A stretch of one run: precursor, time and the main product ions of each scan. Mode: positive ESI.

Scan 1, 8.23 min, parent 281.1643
strong (>30%): 151.0288 150.0264 149.0235
medium (5-30%): 281.1629 207.0910 206.0900 176.0255
weak (<5%): 121.0305 122.0344 194.0331 123.0327

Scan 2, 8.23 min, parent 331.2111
strong (>30%): 151.0272 150.0266 149.0230 331.2090 207.0924
medium (5-30%): 281.1683 206.0908 309.1341 309.2317 205.0848 176.0238
weak (<5%): 314.1559 281.2174 281.2510 91.0544 309.2205 281.1514 261.2413 252.9967 151.0481 127.0885 206.1027

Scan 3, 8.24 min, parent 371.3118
strong (>30%): 331.2102 151.0278 150.0273 149.0236
medium (5-30%): 207.0942 314.1376 59.0622 331.2502 206.0880 71.0903 281.1593 278.1764 309.2420 111.0398 198.1240
weak (<5%): 183.0618 129.0576 281.1699 259.1797

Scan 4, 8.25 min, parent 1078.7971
strong (>30%): 1068.7438 1009.6709 885.6754
medium (5-30%): 1020.7440 1069.7362
weak (<5%): 1078.7903

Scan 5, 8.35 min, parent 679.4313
strong (>30%): 579.5341 679.4384
medium (5-30%): 511.2425 341.3047 313.2737 614.5736 623.3678 567.3039 327.2884
weak (<5%): 455.1819

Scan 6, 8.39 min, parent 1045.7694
strong (>30%): 1022.7606
medium (5-30%): 985.6671 861.6705 986.6642 862.6780 184.0722

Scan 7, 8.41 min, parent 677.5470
strong (>30%): 630.6191 677.5472 264.2690
medium (5-30%): 648.6304 612.6072 282.2795 252.2694 579.5359
weak (<5%): 600.6147

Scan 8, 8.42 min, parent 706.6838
strong (>30%): 706.6833
medium (5-30%): 680.6688 59.0629 663.4512
weak (<5%): 630.6205 607.3933 551.3292 677.5508 495.2671 680.4822 648.6286 264.2678 680.5670 704.4288

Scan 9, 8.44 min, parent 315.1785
strong (>30%): 315.1820
medium (5-30%): 172.1014 88.1089 197.1189
weak (<5%): 88.1189 59.0602

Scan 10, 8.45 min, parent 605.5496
strong (>30%): 534.5240 264.2686 605.5443
medium (5-30%): 516.5122 294.2826 265.2713 282.2787 252.2675
weak (<5%): 586.5931 279.1169

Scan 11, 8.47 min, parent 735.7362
strong (>30%): 670.6086
medium (5-30%): 184.0727 735.7341 686.5878 651.5382 709.7031 644.5928 645.5477
weak (<5%): 645.5914 88.1131 651.6021 646.5456 385.3339 391.2825

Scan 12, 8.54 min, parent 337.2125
strong (>30%): 59.0625 151.0275 150.0261
medium (5-30%): 149.0221 337.2144
weak (<5%): 281.1667 207.0900

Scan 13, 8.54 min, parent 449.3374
strong (>30%): 59.0625
medium (5-30%): 449.3392 366.2643 380.2773

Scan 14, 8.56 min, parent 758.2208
strong (>30%): 758.2231
medium (5-30%): 299.0610 478.3854 429.0875 503.1054 631.5646 449.3406
weak (<5%): 359.0304 666.6302 341.3051 593.5488 492.4043 355.0672 415.0375 239.0937 628.5836 666.5761 369.3424 184.0725 366.2651 281.0501 225.0420 149.0448 503.1326 341.0211 279.0911 380.2827 628.5412 167.0548 551.4926 365.3020 628.4298 628.4669 221.0811 344.9751 313.2785

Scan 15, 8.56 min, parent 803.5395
strong (>30%): 758.2228
medium (5-30%): 299.0610 503.1095 413.2670 359.0278 429.0883 758.5712 478.3914 355.0674 415.0399
weak (<5%): 239.0950 631.5612 803.5289

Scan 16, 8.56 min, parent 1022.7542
strong (>30%): 1022.7587 758.2214
medium (5-30%): 184.0724 413.2646
weak (<5%): 803.5460 503.1132 299.0615 758.5619 359.0276 429.0871 996.7263 478.3940 666.6243 996.7639 974.7504 803.6857 974.7816 415.0379

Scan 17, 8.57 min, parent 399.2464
strong (>30%): 309.2176 59.0659 399.2438
medium (5-30%): 59.0591 57.0752 309.1413 299.1590 299.1810 55.0554 131.0755

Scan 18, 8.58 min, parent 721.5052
strong (>30%): 413.2656 721.5034 568.5656
medium (5-30%): 311.2926 59.0624 284.2957 580.5361
weak (<5%): 464.3763 301.1396 551.5489 312.3263 568.4727

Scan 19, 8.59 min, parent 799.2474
strong (>30%): 651.5326 792.5499 721.5030 413.2676 568.5665
medium (5-30%): 734.5662 792.6279 391.2914 184.0692 580.5524
weak (<5%): 607.5628 792.7825 301.1383 721.5837 284.2965 311.2943 721.7129 721.6522 59.0626 734.5931

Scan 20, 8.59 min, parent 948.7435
strong (>30%): 948.7413
medium (5-30%): 651.5288 184.0724 792.5513 721.4958 413.2677 568.5654
weak (<5%): 734.5723 721.5449 799.2447 799.5725 792.6367 670.6014 792.6891 580.5342 392.2835 792.7554 799.2768 670.6324 799.5253 799.6122 568.4763 391.2879

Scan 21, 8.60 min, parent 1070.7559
strong (>30%): 1070.7537
medium (5-30%): 1011.6815 887.6890 1048.7760
weak (<5%): 1067.3362 1012.6840 184.0726 865.7030 888.6880

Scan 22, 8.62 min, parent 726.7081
strong (>30%): 726.7059
medium (5-30%): 59.0626
weak (<5%): 668.6700 668.6356 667.4919 88.1110 691.6627 685.4239 585.5152 709.6550 685.4703 365.2475 163.1437 401.0779 364.2784 363.2850

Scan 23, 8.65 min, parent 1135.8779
strong (>30%): 1048.7756
medium (5-30%): 1106.8265 1077.7980
weak (<5%): 1049.7781 184.0733

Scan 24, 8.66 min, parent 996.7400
strong (>30%): 996.7399 579.5345
medium (5-30%): 694.5367 668.6376 937.6616 656.5815
weak (<5%): 694.6794 618.6165 813.6733 439.3752

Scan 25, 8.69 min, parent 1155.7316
strong (>30%): 1096.7714
medium (5-30%): 1037.7000 1155.7368 913.7024 1097.7692
weak (<5%): 1070.7549

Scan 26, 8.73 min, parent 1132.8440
strong (>30%): 1074.7922 1024.7755 1132.8470
weak (<5%): 184.0727 1075.7953

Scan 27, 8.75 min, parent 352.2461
strong (>30%): 74.0977
medium (5-30%): 59.0549 115.0756 335.2069
weak (<5%): 279.0934 87.0448 175.1312 335.2839 203.1262

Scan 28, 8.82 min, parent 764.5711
strong (>30%): 607.5645 764.5667
medium (5-30%): 579.5309 623.5015

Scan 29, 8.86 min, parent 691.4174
strong (>30%): 647.5561 413.2646 607.5665 634.6375
medium (5-30%): 301.1401 691.4131 652.5927 265.2706
weak (<5%): 652.6581 612.5939 264.2714

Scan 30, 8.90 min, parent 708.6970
strong (>30%): 672.6243 708.6950
medium (5-30%): 682.6396 632.6293 59.0628
weak (<5%): 665.4566 682.4918

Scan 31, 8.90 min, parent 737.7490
strong (>30%): 708.6920 672.6243
medium (5-30%): 737.7455 632.6366 682.6471 88.1129
weak (<5%): 708.6144 708.4200 702.5799 579.5326 650.6439 720.5925

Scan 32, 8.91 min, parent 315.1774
strong (>30%): 315.1789
medium (5-30%): 88.1144 59.0630 86.1004 149.0563 197.1416
weak (<5%): 150.0222 149.0225 298.2686 128.9576 280.2291 231.1681 184.9714 151.0265 129.0337 256.2554 58.0725 128.9508 123.0766 58.0644

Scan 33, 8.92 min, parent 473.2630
strong (>30%): 315.1768 473.2691 59.0630
medium (5-30%): 315.2027 315.1349 149.0230 315.2325 413.2663 301.1483 292.9796 88.1107 195.0330
weak (<5%): 315.0280 315.2471 314.9893 184.9687 273.1695 151.0194

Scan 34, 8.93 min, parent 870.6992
strong (>30%): 579.5350
medium (5-30%): 870.6900 694.5380 525.4318
weak (<5%): 853.6699

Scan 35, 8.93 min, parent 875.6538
strong (>30%): 875.6544 579.5321 870.7018
medium (5-30%): 525.4318 694.5411 853.6798
weak (<5%): 788.6193 385.2715 870.4221

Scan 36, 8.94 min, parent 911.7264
strong (>30%): 875.6517
medium (5-30%): 579.5367 870.7025 876.2692 875.7732 911.7336
weak (<5%): 694.5394 788.6099 525.4337

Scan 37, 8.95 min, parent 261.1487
strong (>30%): 98.9766 177.0468 116.9889 178.0206 140.0007 195.0126 178.0421 141.0026 159.0133 196.0520 177.0065 177.0231 59.0623
medium (5-30%): 178.0593 158.0218 149.0916 244.1997 196.0243 195.0513 218.0388 201.0717 158.0078 124.1168 57.0732 219.0936 195.0221 177.0394 176.0180 242.9749 176.0320 160.0528 159.0313 156.1116

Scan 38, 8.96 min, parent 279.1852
strong (>30%): 149.0230
medium (5-30%): 205.0854 121.0286
weak (<5%): 149.8223

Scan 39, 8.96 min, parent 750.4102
strong (>30%): 149.0228 709.3793
medium (5-30%): 121.0275 750.4103 88.1128

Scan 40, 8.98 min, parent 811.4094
strong (>30%): 811.4073 782.5688 709.3815 756.5516
medium (5-30%): 750.5583 184.0725 723.4932 599.5082 782.7290
weak (<5%): 750.4023 757.0724 697.4792

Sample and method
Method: QTOF positive mode
Run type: pooled QC
Title: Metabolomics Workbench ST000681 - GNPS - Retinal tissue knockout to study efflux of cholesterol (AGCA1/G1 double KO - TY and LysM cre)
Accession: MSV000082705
